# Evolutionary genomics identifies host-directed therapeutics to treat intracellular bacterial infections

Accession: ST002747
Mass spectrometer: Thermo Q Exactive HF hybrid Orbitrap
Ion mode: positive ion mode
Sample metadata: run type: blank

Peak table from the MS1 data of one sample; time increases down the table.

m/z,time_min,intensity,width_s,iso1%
339.1792,0.52,2.1e5,7,-
479.2252,0.52,2.1e5,7,-
299.1852,0.52,2.1e5,3,-
545.2573,0.52,1.9e5,4,-
598.3801,0.52,1.8e5,6,-
297.1689,0.52,1.8e5,3,-
501.2310,0.52,1.8e5,3,-
517.3184,0.52,1.7e5,6,-
622.3433,0.52,1.6e5,7,-
465.2096,0.52,1.6e5,5,-
429.2100,0.52,1.5e5,3,-
374.2340,0.53,4.4e5,3,-
458.3111,0.53,4.2e5,11,-
301.7901,0.53,3.7e5,5,-
428.2644,0.53,3.7e5,6,-
502.2663,0.53,3.6e5,7,-
457.2045,0.53,3.3e5,7,-
469.2045,0.53,3.2e5,6,-
467.2255,0.53,3.2e5,7,-
495.2986,0.53,3.0e5,5,-
451.1940,0.53,2.8e5,6,-
564.3756,0.53,2.7e5,7,-
539.2835,0.53,2.6e5,12,-
562.3219,0.53,2.6e5,7,-
355.2111,0.53,2.5e5,4,-
414.2852,0.53,2.5e5,9,-
359.2059,0.53,2.4e5,7,-
564.3015,0.53,2.4e5,6,-
553.2618,0.53,2.4e5,8,-
571.3096,0.53,2.3e5,5,-
485.2359,0.53,2.2e5,9,-
379.2126,0.53,2.2e5,10,-
481.2805,0.53,2.1e5,8,-
428.2299,0.53,2.1e5,4,-
311.1847,0.53,2.1e5,8,-
546.2910,0.53,2.1e5,7,-
525.2310,0.53,1.9e5,4,-
489.3246,0.53,1.8e5,11,-
576.3033,0.53,1.7e5,5,-
373.1853,0.53,1.7e5,3,-
569.2571,0.53,1.6e5,7,-
341.1956,0.54,4.5e5,5,-
518.2963,0.54,4.4e5,9,34
552.3384,0.54,4.4e5,6,-
437.2149,0.54,4.3e5,9,-
513.2675,0.54,4.1e5,6,-
472.2910,0.54,3.9e5,8,-
385.2207,0.54,3.7e5,7,-
476.2670,0.54,3.5e5,3,-
497.2725,0.54,2.9e5,8,-
371.2050,0.54,2.8e5,9,-
573.2886,0.54,2.8e5,6,-
532.3483,0.54,2.7e5,15,-
550.3588,0.54,2.6e5,6,-
491.3037,0.54,2.6e5,7,-
559.3092,0.54,2.5e5,7,-
486.2707,0.54,2.5e5,7,-
329.1948,0.54,2.4e5,6,-
445.2413,0.54,2.3e5,3,-
500.2863,0.54,2.2e5,7,-
323.1846,0.54,2.2e5,6,-
606.3487,0.54,2.2e5,7,-
569.2936,0.54,2.2e5,6,-
525.2674,0.54,2.1e5,8,-
458.2393,0.54,2.1e5,7,-
539.2460,0.54,1.8e5,4,-
490.2829,0.54,1.6e5,4,-
453.2470,0.54,1.6e5,9,-
307.1896,0.54,1.4e5,7,-
532.3116,0.54,4.6e5,8,-
524.3432,0.54,4.4e5,7,-
516.3169,0.54,4.3e5,9,-
293.1959,0.54,4.1e5,2,-
481.2219,0.54,3.4e5,3,-
423.2367,0.54,3.3e5,12,-
495.2566,0.54,3.1e5,8,-
580.3695,0.54,3.0e5,8,-
358.2589,0.54,2.9e5,6,-
560.3071,0.54,2.9e5,7,-
590.3535,0.54,2.7e5,8,-
530.2963,0.54,2.7e5,8,-
485.2727,0.54,2.6e5,6,-
500.3220,0.54,2.6e5,13,-
575.3041,0.54,2.5e5,4,-
469.2411,0.54,2.4e5,5,-
629.3151,0.54,2.3e5,4,-
322.1861,0.54,2.1e5,2,-
332.2431,0.54,2.1e5,7,-
594.3846,0.54,1.9e5,5,-
493.2825,0.54,1.9e5,8,-
442.2444,0.54,1.7e5,3,-
566.3541,0.54,1.7e5,7,-
582.3846,0.54,1.7e5,7,-
540.3381,0.55,4.5e5,7,-
508.3484,0.55,4.0e5,8,-
409.2200,0.55,3.3e5,11,-
555.2784,0.55,3.2e5,7,-
441.2467,0.55,3.2e5,8,-
365.1939,0.55,3.0e5,6,-
538.3588,0.55,3.0e5,7,-
548.3437,0.55,3.0e5,10,-
401.1573,0.55,3.0e5,5,-
351.2153,0.55,2.9e5,5,-
428.3009,0.55,2.9e5,7,-
382.2804,0.55,2.7e5,2,-
397.2221,0.55,2.7e5,8,-
353.1943,0.55,2.5e5,7,-
478.3376,0.55,2.3e5,4,-
592.3695,0.55,2.3e5,8,-
582.3490,0.55,1.9e5,4,-
442.3167,0.55,1.9e5,12,-
444.3319,0.55,1.9e5,14,-
523.2904,0.55,1.8e5,11,-
539.3223,0.55,1.7e5,8,-
632.3641,0.55,1.7e5,3,-
578.3903,0.55,1.7e5,8,-
611.3039,0.55,1.7e5,6,-
553.2992,0.55,1.5e5,9,-
499.2883,0.55,1.5e5,6,-
470.3117,0.55,1.4e5,7,-
370.2585,0.55,1.4e5,6,-
572.3432,0.55,1.3e5,6,-
379.3055,0.56,4.4e5,2,-
418.2608,0.56,4.2e5,9,-
483.2566,0.56,3.9e5,11,32
372.2744,0.56,3.6e5,6,-
576.3380,0.56,3.4e5,11,-
460.2716,0.56,3.4e5,9,-
225.1963,0.56,3.4e5,2,-
246.2428,0.56,3.4e5,3,-
486.3063,0.56,3.2e5,12,-
242.2116,0.56,2.8e5,2,-
374.2901,0.56,2.5e5,5,-
465.2272,0.56,2.4e5,3,-
522.3635,0.56,2.3e5,6,-
588.3380,0.56,2.1e5,5,-
459.2762,0.56,2.0e5,7,-
474.2878,0.56,1.9e5,5,-
461.2741,0.56,1.9e5,6,-
574.3226,0.56,1.8e5,7,-
489.2867,0.56,1.6e5,3,-
558.3276,0.56,1.4e5,7,-
439.2307,0.57,4.3e5,7,-
240.1959,0.57,2.7e5,2,-
492.2983,0.57,2.2e5,8,-
418.3160,0.57,2.0e5,6,-
360.2745,0.57,2.0e5,6,-
407.2044,0.57,1.9e5,6,-
514.3378,0.57,1.9e5,9,-
514.3017,0.57,1.9e5,7,-
541.2625,0.57,1.8e5,6,-
620.3645,0.57,1.6e5,7,-
467.2618,0.57,2.8e5,11,-
271.2267,0.57,2.2e5,3,-
332.2235,0.57,1.7e5,3,-
346.2395,0.57,1.3e5,2,-
566.3895,0.57,1.2e5,3,-
502.3371,0.58,4.6e5,13,34
367.2102,0.58,4.1e5,6,-
557.2935,0.58,3.0e5,9,-
390.2294,0.58,2.8e5,4,-
411.2360,0.58,2.8e5,9,-
261.1098,0.58,2.4e5,2,-
453.2270,0.58,2.1e5,4,-
383.2427,0.58,1.6e5,6,-
551.2830,0.58,1.5e5,6,-
560.3432,0.59,3.0e5,10,-
472.3268,0.59,2.6e5,18,-
223.0900,0.59,2.4e5,3,-
530.3326,0.59,2.2e5,12,-
576.3752,0.59,2.2e5,10,-
479.2637,0.59,2.0e5,14,-
373.2204,0.59,1.9e5,3,-
544.3481,0.59,1.9e5,11,-
544.3119,0.59,1.9e5,8,-
530.3691,0.59,1.9e5,15,-
477.2469,0.59,1.3e5,6,-
419.2639,0.59,1.1e5,5,-
662.5714,0.59,1.0e5,11,-
501.3233,0.59,1.0e5,7,-
253.1798,0.59,9.6e4,3,-
416.3005,0.59,3.7e5,13,-
504.3529,0.59,3.2e5,16,-
430.3164,0.59,3.0e5,16,-
562.3598,0.59,2.9e5,14,-
465.2469,0.59,2.4e5,14,-
546.3644,0.59,2.3e5,15,-
541.2989,0.59,2.3e5,12,-
486.3426,0.59,2.1e5,16,-
516.3529,0.59,2.1e5,17,-
407.2405,0.59,2.0e5,6,-
400.3063,0.59,1.7e5,15,-
339.2158,0.59,1.7e5,8,-
567.2775,0.59,1.5e5,6,-
636.3957,0.59,1.3e5,4,-
622.3802,0.59,1.1e5,6,-
367.2478,0.59,1.1e5,9,-
577.3388,0.59,8.4e4,8,-
488.3212,0.60,4.5e5,14,-
481.2412,0.60,3.1e5,12,-
558.3639,0.60,1.8e5,10,-
378.2853,0.60,1.7e5,4,-
403.2323,0.60,1.1e5,3,-
432.2402,0.60,8.7e4,3,-
412.2905,0.60,8.6e4,3,-
490.3374,0.61,4.4e5,14,-
380.2138,0.61,4.2e5,2,-
518.3689,0.61,1.4e5,15,-
490.3191,0.61,1.1e5,4,-
482.3689,0.62,3.5e5,3,-
465.3424,0.62,3.5e5,3,-
343.1878,0.62,2.9e5,2,-
405.2270,0.62,1.7e5,6,-
560.3800,0.62,1.6e5,16,-
341.2320,0.62,1.6e5,4,-
226.2166,0.62,1.4e5,7,-
294.2053,0.62,1.3e5,5,-
562.3956,0.62,1.3e5,7,-
381.3113,0.62,1.0e5,3,-
254.2114,0.62,2.8e5,3,-
272.2220,0.62,1.8e5,2,-
353.1571,0.62,1.3e5,3,-
632.3642,0.62,1.1e5,4,-
511.2697,0.62,1.0e5,3,-
395.2211,0.62,9.9e4,3,-
386.2901,0.63,2.6e5,5,-
411.1795,0.63,2.2e5,4,-
369.2265,0.63,2.0e5,9,-
353.1740,0.63,1.5e5,3,-
418.2968,0.63,1.3e5,3,-
472.3083,0.63,1.3e5,3,-
574.3958,0.63,1.1e5,10,-
620.4009,0.63,1.0e5,8,-
423.2888,0.64,3.4e5,2,-
474.3424,0.64,2.6e5,13,-
336.2742,0.64,2.5e5,3,-
313.1988,0.64,2.2e5,2,-
451.3630,0.64,2.2e5,2,-
376.2493,0.64,2.0e5,4,-
348.2187,0.64,1.5e5,3,-
363.2147,0.64,1.3e5,3,-
428.2335,0.64,1.3e5,4,-
597.3253,0.64,1.2e5,9,-
267.1954,0.64,1.2e5,7,-
387.2373,0.64,9.2e4,4,-
362.2899,0.64,9.0e4,5,-
599.3405,0.64,8.4e4,5,-
616.3694,0.64,7.3e4,8,-
550.3589,0.64,7.1e4,7,-
500.3794,0.64,3.2e5,2,28
488.3580,0.64,2.6e5,7,-
426.3059,0.64,2.0e5,2,-
238.0930,0.64,1.3e5,2,-
486.3791,0.64,8.1e4,7,-
460.3083,0.65,1.1e5,6,-
490.3737,0.65,8.6e4,7,-
632.4005,0.65,8.3e4,7,-
473.3293,0.65,8.0e4,4,-
535.2889,0.65,7.4e4,3,-
240.2322,0.66,2.6e5,2,-
453.2825,0.66,1.5e5,10,-
602.3903,0.66,9.5e4,7,-
504.2983,0.66,8.9e4,3,-
545.3499,0.66,8.6e4,4,-
457.2042,0.67,1.4e5,4,-
395.1845,0.67,1.1e5,6,-
439.1730,0.67,1.0e5,3,-
427.2681,0.67,9.4e4,8,-
474.3240,0.67,8.4e4,3,-
638.5717,0.67,8.2e4,6,-
402.3214,0.67,1.9e5,14,-
452.2494,0.67,1.2e5,4,-
359.3266,0.67,1.1e5,2,-
360.2548,0.67,1.0e5,6,-
255.1570,0.67,8.6e4,1,-
269.2951,0.68,3.9e5,3,16
299.1829,0.68,2.5e5,3,-
277.2011,0.68,1.9e5,2,-
294.2275,0.68,1.6e5,3,-
384.3108,0.68,1.0e5,4,-
225.1962,0.68,8.7e4,3,-
322.2588,0.69,2.4e5,3,-
476.3583,0.69,1.9e5,10,32
509.3092,0.69,8.3e4,12,-
364.3421,0.69,7.6e4,8,-
272.2584,0.69,2.0e5,2,-
271.0028,0.69,1.3e5,2,-
356.2907,0.70,1.2e5,11,-
604.4064,0.70,7.7e4,6,-
516.3343,0.70,1.2e5,6,-
318.3003,0.71,7.9e4,2,-
371.2406,0.72,3.0e5,3,19
460.2698,0.72,2.9e5,3,34
311.1262,0.72,2.7e5,3,-
558.4210,0.72,1.9e5,3,36
415.2115,0.72,1.5e5,4,-
394.3163,0.72,1.5e5,3,-
470.3481,0.72,1.3e5,8,-
393.2616,0.72,1.2e5,8,-
484.3475,0.72,7.4e4,3,-
302.9172,0.72,1.5e5,3,-
554.4264,0.72,1.4e5,3,-
278.2092,0.72,1.1e5,4,-
432.2378,0.72,1.0e5,4,-
379.2462,0.72,9.1e4,7,-
388.2863,0.72,8.3e4,3,-
304.9149,0.72,8.0e4,2,-
256.2271,0.73,2.1e5,5,-
298.0467,0.73,1.9e5,3,-
416.3370,0.73,1.4e5,7,-
579.8634,0.73,8.3e4,3,-
455.3876,0.73,7.5e4,2,-
352.1527,0.73,7.3e4,3,-
358.2951,0.73,2.2e5,7,22
301.2848,0.73,1.6e5,2,-
285.2900,0.73,1.0e5,2,-
361.3141,0.73,8.4e4,7,-
498.3429,0.73,7.1e4,4,-
313.2370,0.74,1.2e5,8,-
601.3753,0.74,1.1e5,5,66
557.3493,0.74,1.8e5,3,60
335.2194,0.74,1.8e5,4,-
469.2959,0.74,1.6e5,3,-
579.3597,0.74,1.3e5,4,-
491.8105,0.74,1.2e5,3,-
290.2689,0.75,4.6e5,3,-
432.2513,0.75,2.6e5,2,37
535.3352,0.75,2.1e5,4,60
343.1311,0.75,1.8e5,5,-
513.3222,0.75,1.8e5,4,67
388.3057,0.75,1.5e5,9,-
387.1927,0.75,3.7e5,3,21
409.2565,0.75,2.2e5,8,-
414.3217,0.75,2.0e5,11,-
832.5057,0.75,1.6e5,3,-
302.1406,0.75,1.4e5,12,-
409.1751,0.75,1.1e5,2,-
616.4063,0.75,9.6e4,7,-
340.9166,0.76,4.2e5,2,76
491.3094,0.76,2.4e5,3,-
788.4792,0.76,2.0e5,2,-
432.3320,0.76,2.0e5,9,-
509.2533,0.76,1.5e5,4,-
472.3634,0.76,1.3e5,11,-
391.2458,0.76,1.2e5,10,-
358.2223,0.76,8.8e4,5,-
395.2786,0.76,7.8e4,2,-
540.4472,0.77,2.5e5,4,-
385.2436,0.77,1.8e5,3,-
226.9515,0.77,1.7e5,6,-
379.2354,0.77,1.7e5,3,-
500.3582,0.77,1.6e5,15,-
458.3956,0.77,1.5e5,2,-
356.9093,0.77,1.1e5,3,-
316.2565,0.77,1.0e5,44,-
392.2875,0.77,9.3e4,5,-
410.3466,0.77,8.3e4,3,-
325.2376,0.77,7.5e4,4,-
656.4004,0.77,2.4e5,2,-
301.7914,0.77,2.3e5,2,-
744.4530,0.77,1.8e5,3,-
700.4267,0.77,1.5e5,3,48
460.3627,0.77,1.4e5,3,-
456.4161,0.77,1.3e5,3,-
703.5351,0.77,1.3e5,2,-
409.3425,0.77,1.1e5,3,-
280.2634,0.77,1.1e5,8,-
458.3475,0.77,1.7e5,18,-
612.3743,0.77,1.5e5,3,-
532.3847,0.77,1.4e5,13,-
568.3484,0.77,1.4e5,2,-
760.5843,0.77,1.4e5,12,-
220.9345,0.77,1.4e5,14,-
298.2740,0.77,1.2e5,4,-
463.2677,0.77,9.0e4,3,-
588.4116,0.77,8.3e4,5,-
365.2304,0.78,1.3e5,4,-
532.3295,0.78,1.2e5,4,-
388.3422,0.78,1.1e5,5,-
504.2981,0.78,9.7e4,4,-
359.2404,0.78,8.4e4,8,-
618.3849,0.78,8.2e4,2,-
297.2420,0.78,8.0e4,3,-
306.2901,0.79,4.2e5,3,22
337.1046,0.79,1.9e5,3,-
370.2952,0.79,1.2e5,3,-
381.2622,0.79,1.1e5,7,-
472.3634,0.79,1.2e5,19,-
295.2267,0.79,9.5e4,7,-
384.3107,0.79,7.7e4,2,-
435.2720,0.79,8.8e4,4,-
402.2850,0.79,7.7e4,4,-
423.2729,0.79,7.5e4,4,-
492.3180,0.79,7.0e4,1,-
251.1856,0.80,1.4e5,97,-
288.2532,0.80,8.4e4,2,-
616.4638,0.81,1.7e5,3,-
288.1957,0.81,7.6e4,3,-
425.3302,0.82,2.0e5,3,-
307.2477,0.83,1.9e5,4,-
